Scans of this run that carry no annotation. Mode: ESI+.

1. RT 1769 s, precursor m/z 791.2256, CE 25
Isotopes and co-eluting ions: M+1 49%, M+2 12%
121.0278	83
165.9450	5
213.0542	53
214.0570	7
256.8036	6
363.1299	4
373.8149	6
452.2532	5
474.9005	5
482.8388	6
529.3073	5
602.7292	5
623.3841	6
697.1874	10
789.2079	35
791.2246	100

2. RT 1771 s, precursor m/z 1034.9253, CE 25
109.1003	45
123.1161	70
137.1771	39
153.0897	100
232.8336	41
514.3942	53
541.8943	41
619.3417	40
715.4109	40
802.2715	49
843.3309	47

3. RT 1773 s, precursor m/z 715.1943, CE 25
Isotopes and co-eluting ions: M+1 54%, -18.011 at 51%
100.9209	6
121.0280	97
123.0482	6
164.9379	7
306.0860	7
339.2573	6
440.9041	7
457.9750	7
508.2334	6
518.4193	7
584.0694	6
697.1819	100
713.2267	11

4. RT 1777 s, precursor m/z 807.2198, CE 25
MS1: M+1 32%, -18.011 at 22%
105.9135	6
117.1468	8
213.0539	100
239.7263	7
269.0514	7
531.2255	7
617.4639	6
641.4694	8
643.0302	6
645.8481	8
736.2689	7
789.2068	92

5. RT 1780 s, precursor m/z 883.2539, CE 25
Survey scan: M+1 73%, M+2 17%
121.0278	78
128.1269	8
192.1777	8
213.0534	79
244.2359	8
350.8680	8
504.9811	7
603.9652	9
697.1828	37
789.2103	10
883.2523	100

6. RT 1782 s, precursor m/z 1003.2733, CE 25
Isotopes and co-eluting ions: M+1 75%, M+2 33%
121.0279	32
131.8377	6
158.1011	6
209.7669	5
245.1923	6
278.0547	6
300.1508	6
348.9905	7
379.2127	7
387.3601	6
409.1045	35
469.1595	7
563.5447	6
615.7227	8
700.2087	7
776.6293	7
865.2367	8
985.2615	100

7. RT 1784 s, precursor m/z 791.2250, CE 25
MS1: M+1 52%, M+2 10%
101.0266	4
111.8479	5
121.0277	80
131.1702	6
132.0974	5
140.0574	5
142.9862	5
197.0591	7
213.0541	58
214.0600	5
269.1502	5
278.8348	6
396.4427	6
407.4538	4
697.1866	15
761.3862	5
789.2053	40
791.2242	100

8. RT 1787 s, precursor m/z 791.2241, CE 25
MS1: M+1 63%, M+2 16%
121.0276	78
158.8973	5
190.9656	5
203.8347	4
213.0540	58
214.0556	7
234.0244	5
260.2473	5
268.7499	5
273.7773	4
276.1801	5
282.3214	5
296.3222	5
401.3982	5
409.1036	8
697.1816	12
789.2148	33
791.2222	100

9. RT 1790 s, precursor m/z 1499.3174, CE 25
106.9449	39
273.3415	50
288.9547	30
288.9723	30
331.2464	33
417.1117	46
438.3909	38
491.7307	31
546.6430	46
596.8212	39
597.6564	35
625.3314	40
651.3491	36
914.9919	45
1129.8948	100
1146.5975	50
1164.8879	41

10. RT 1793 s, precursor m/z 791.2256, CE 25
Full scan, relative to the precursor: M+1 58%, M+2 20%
121.0278	80
152.8515	5
213.0541	58
216.7938	5
409.1023	10
544.1179	6
616.2949	5
621.9821	5
697.1772	16
789.2094	33
791.2240	100

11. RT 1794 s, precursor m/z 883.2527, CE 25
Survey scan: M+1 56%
121.0279	69
181.8803	7
203.7911	8
213.0534	59
285.1318	7
301.9025	8
458.4060	8
623.6567	8
650.9299	8
697.1771	36
789.2214	15
828.6097	8
883.2496	100

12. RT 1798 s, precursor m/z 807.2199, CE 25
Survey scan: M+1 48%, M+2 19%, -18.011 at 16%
112.1407	7
165.8755	6
213.0535	100
236.9265	6
298.8430	6
400.6785	6
444.1398	7
486.3398	7
789.2079	86
797.8220	7

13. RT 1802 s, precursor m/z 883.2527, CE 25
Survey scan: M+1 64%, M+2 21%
121.0279	77
163.8373	7
213.0533	77
263.0498	8
277.2617	7
319.3882	8
376.8291	8
499.5191	9
511.5971	8
522.2721	7
697.1877	27
700.6531	8
813.4835	8
839.3316	7
883.2497	100

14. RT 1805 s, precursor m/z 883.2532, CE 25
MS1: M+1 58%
116.0386	8
121.0278	91
213.0534	100
260.8488	9
271.8804	9
415.3997	9
453.2048	9
499.3990	12
630.9847	10
631.8150	9
673.4224	8
697.1769	37
716.1381	9
789.1830	10
883.2540	88

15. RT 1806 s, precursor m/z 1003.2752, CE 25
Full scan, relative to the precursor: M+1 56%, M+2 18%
113.0413	6
121.0280	25
128.1313	6
156.1698	7
164.0032	6
168.0332	6
169.1375	7
409.1056	36
439.8040	6
449.3814	7
469.1657	15
680.0472	6
728.1823	7
743.0602	6
783.7956	6
792.2497	6
827.0044	6
985.2604	100

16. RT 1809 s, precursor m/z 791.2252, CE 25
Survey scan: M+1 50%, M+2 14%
121.0278	78
165.1917	5
197.0593	7
213.0538	57
311.0178	4
328.2630	4
549.6208	5
573.2773	5
691.4796	5
697.1812	14
789.2087	28
791.2232	100

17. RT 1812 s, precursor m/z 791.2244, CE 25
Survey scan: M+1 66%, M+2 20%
121.0277	87
213.0533	50
254.9205	5
291.0106	5
349.1779	5
349.2437	4
377.9302	5
401.8814	4
409.1105	8
428.4791	5
605.3234	5
697.1763	13
789.2049	30
791.2250	100

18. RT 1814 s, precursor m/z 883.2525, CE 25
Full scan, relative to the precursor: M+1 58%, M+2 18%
121.0278	65
173.0453	7
195.0556	7
213.0540	59
221.9108	7
275.7035	8
317.7221	7
337.9211	7
486.1613	7
507.4082	7
542.4436	7
565.6584	7
665.5768	7
692.4936	8
697.1812	24
789.2183	15
797.2651	6
883.2476	100

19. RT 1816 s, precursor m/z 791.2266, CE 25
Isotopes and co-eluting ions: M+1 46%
100.9061	5
112.9255	5
121.0277	79
145.8404	5
180.9904	5
213.0537	60
331.8446	5
409.1049	7
418.1082	5
497.0161	5
571.7657	5
589.1364	5
601.9421	5
687.6215	6
697.1760	13
789.2100	38
791.2245	100

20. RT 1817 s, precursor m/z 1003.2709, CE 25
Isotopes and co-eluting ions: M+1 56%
121.0280	27
275.9783	7
334.0568	6
409.1057	39
469.1571	13
511.8813	6
519.6738	7
812.4662	7
899.2848	8
985.2617	100

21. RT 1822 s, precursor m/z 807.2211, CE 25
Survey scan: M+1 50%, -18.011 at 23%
213.0542	100
304.2654	8
326.8379	8
500.8297	7
662.8378	6
789.2084	74
796.9286	8

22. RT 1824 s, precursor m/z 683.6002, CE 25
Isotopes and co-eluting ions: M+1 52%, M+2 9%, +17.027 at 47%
115.0211	15
119.8672	5
137.0101	5
140.8579	5
143.0158	100
161.0263	18
163.0387	5
203.0732	35
240.8145	5
311.0169	4
413.3086	48
438.4310	4
453.2619	5
485.1642	5
495.0360	5
683.6035	9

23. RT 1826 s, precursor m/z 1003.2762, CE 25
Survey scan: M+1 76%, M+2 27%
121.0276	33
139.1745	6
153.9016	6
168.2164	6
409.1045	40
411.2957	6
429.9676	7
434.9491	5
469.1656	14
471.2080	6
730.1507	8
745.0287	7
772.3948	7
985.2599	100

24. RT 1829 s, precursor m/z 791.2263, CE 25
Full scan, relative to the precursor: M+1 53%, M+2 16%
121.0279	86
126.0999	6
131.1457	4
174.1570	5
197.0605	7
207.2382	6
210.1490	5
213.0536	60
227.8088	6
697.1818	15
773.2324	8
789.2098	30
791.2253	100

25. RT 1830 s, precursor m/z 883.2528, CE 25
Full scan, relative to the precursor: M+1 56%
121.0278	83
122.8612	9
155.9213	8
173.1096	8
213.0539	76
225.8998	8
277.9706	9
288.9158	8
292.0838	10
343.6808	7
371.9640	9
426.7855	10
564.2360	10
697.1832	30
698.2062	9
757.6270	8
789.1889	12
883.2515	100

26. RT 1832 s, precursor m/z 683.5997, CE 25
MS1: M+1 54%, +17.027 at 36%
115.0212	11
121.9124	5
128.0418	5
143.0157	100
161.0269	13
192.2468	5
203.0735	28
260.7583	6
322.2368	6
326.6550	6
365.0644	6
381.1215	6
413.3090	36
511.4194	7
586.7372	6

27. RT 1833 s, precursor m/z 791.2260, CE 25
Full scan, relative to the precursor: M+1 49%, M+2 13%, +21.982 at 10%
120.0984	7
121.0278	92
213.0538	59
214.0544	8
290.7141	7
500.9581	7
509.7193	6
528.6083	6
667.6811	6
697.1801	18
773.2063	7
789.2089	31
791.2241	100

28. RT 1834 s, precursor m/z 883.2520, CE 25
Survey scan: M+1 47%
113.0745	10
121.0277	76
126.8792	9
173.0068	11
208.8786	9
213.0542	72
404.7928	9
493.2885	9
537.6006	9
650.8494	9
683.4332	9
697.1779	29
883.2498	100

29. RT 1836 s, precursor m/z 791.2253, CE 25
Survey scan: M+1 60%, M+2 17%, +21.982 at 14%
114.9689	6
115.0838	6
115.9626	6
121.0277	83
174.9803	6
213.0536	52
404.0887	6
409.1041	11
456.6752	6
501.2390	6
567.4737	6
603.0238	7
644.6691	7
697.1823	17
748.5234	5
789.2114	42
791.2239	100

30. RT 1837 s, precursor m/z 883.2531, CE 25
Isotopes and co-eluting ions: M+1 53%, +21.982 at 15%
111.9463	8
117.8885	9
121.0277	63
150.9018	8
169.8290	8
213.0539	61
370.2189	8
388.1586	9
476.6634	8
697.1805	30
712.6447	9
789.1993	14
794.2517	8
805.4709	11
883.2491	100

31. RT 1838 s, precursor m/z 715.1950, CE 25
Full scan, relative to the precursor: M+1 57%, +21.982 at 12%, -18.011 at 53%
121.0280	85
121.0664	6
129.9054	7
271.8876	7
292.3302	7
416.7737	8
418.2318	9
504.0334	7
697.1837	100
699.8228	8

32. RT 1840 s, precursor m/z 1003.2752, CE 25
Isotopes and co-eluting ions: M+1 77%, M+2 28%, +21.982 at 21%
121.0281	32
137.0352	8
247.2764	8
277.0718	8
339.7390	9
350.0922	10
409.1051	46
410.4089	9
448.9504	9
607.2007	8
725.4058	8
775.0487	8
890.8865	8
950.2089	9
985.2590	100

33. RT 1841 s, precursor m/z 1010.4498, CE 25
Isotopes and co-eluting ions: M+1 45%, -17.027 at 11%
119.2980	73
125.1799	94
126.6000	88
129.2682	92
150.7343	82
158.4526	82
160.2919	72
196.7495	100
216.3520	88
246.3419	88
256.8696	94
308.6417	76
314.4605	83

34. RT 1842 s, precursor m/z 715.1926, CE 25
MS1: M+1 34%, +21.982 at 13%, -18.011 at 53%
121.0281	82
199.1507	9
233.7824	11
243.1141	10
265.2368	9
271.2121	10
697.1843	100

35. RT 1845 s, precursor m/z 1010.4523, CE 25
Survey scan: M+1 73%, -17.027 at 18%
110.1198	72
126.0197	82
137.9990	84
307.9636	76
362.3620	87
375.1305	78
410.2688	100
480.0732	81
555.2510	82
639.7006	93
757.9388	93
979.9344	95

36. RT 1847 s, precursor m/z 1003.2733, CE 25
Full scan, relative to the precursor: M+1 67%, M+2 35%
121.0277	35
125.1216	11
166.0399	9
209.8734	11
229.7569	11
274.2000	10
311.9521	12
322.8208	11
352.1454	10
409.1043	35
488.1297	11
539.8351	12
551.5395	13
674.6608	12
685.4384	10
985.2614	100

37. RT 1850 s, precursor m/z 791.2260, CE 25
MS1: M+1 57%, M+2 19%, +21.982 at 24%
121.0280	78
213.0542	46
217.0223	9
258.7250	9
396.2567	8
445.3508	8
524.2285	10
638.8586	10
666.5923	11
736.4589	9
789.2097	34
791.2223	100

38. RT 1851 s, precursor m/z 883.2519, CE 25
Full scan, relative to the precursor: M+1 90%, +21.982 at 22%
100.8994	14
121.0278	79
131.1497	14
144.9200	18
167.0962	16
213.0527	54
227.2649	16
289.0050	16
342.2375	19
410.1429	19
488.2372	18
490.4416	17
595.4377	16
697.1735	34
743.8425	20
883.2460	100

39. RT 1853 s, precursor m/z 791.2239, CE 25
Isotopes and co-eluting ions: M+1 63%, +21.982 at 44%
121.0277	88
207.0920	16
213.0539	64
267.1035	15
340.0724	15
392.7618	13
485.8117	12
588.9230	14
598.3766	16
658.1699	14
789.2158	41
791.2242	100

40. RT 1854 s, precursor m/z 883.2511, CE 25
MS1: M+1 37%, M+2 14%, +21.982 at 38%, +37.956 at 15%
121.0278	100
147.1606	25
213.0550	66
327.0467	27
448.5171	24
554.9571	22
593.5715	23
647.6894	24
697.1877	39
720.7617	26
883.2582	90

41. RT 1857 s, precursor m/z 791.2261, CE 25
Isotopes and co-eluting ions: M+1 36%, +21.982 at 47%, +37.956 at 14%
121.0278	53
213.0539	50
214.9130	14
254.2579	16
378.6987	13
495.6737	16
546.2845	15
546.6488	16
585.3536	15
604.8073	15
712.1259	15
789.1975	23
791.2289	100

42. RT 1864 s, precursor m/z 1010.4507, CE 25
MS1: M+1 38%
238.2247	80
270.3295	74
308.2020	91
377.3256	97
633.1940	81
837.5740	100
953.9536	79

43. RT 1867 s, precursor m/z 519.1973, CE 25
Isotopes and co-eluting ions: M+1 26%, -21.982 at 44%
101.9289	6
290.0556	8
488.8374	7
519.1962	100

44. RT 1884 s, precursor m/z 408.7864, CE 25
103.8830	94
136.1133	89
145.0204	95
211.1227	88
289.3149	100
390.3515	90

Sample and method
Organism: Hevea pauciflora
Mass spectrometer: Thermo LTQ XL
Study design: Latex lipidomes of six Hevea species and varieties were compared to find lipid differences that may underlie latex properties. H. brasiliensis was compared with related Hevea species, using three biological replicates per sample.
Material: latex
Method: positive mode, reversed phase C18
This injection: chromatography: Reversed phase; CERI L-column3 C18 Metal-Free column (100 x 2mm, 2µm); species: H. pauciflora; sample source: Latex
Data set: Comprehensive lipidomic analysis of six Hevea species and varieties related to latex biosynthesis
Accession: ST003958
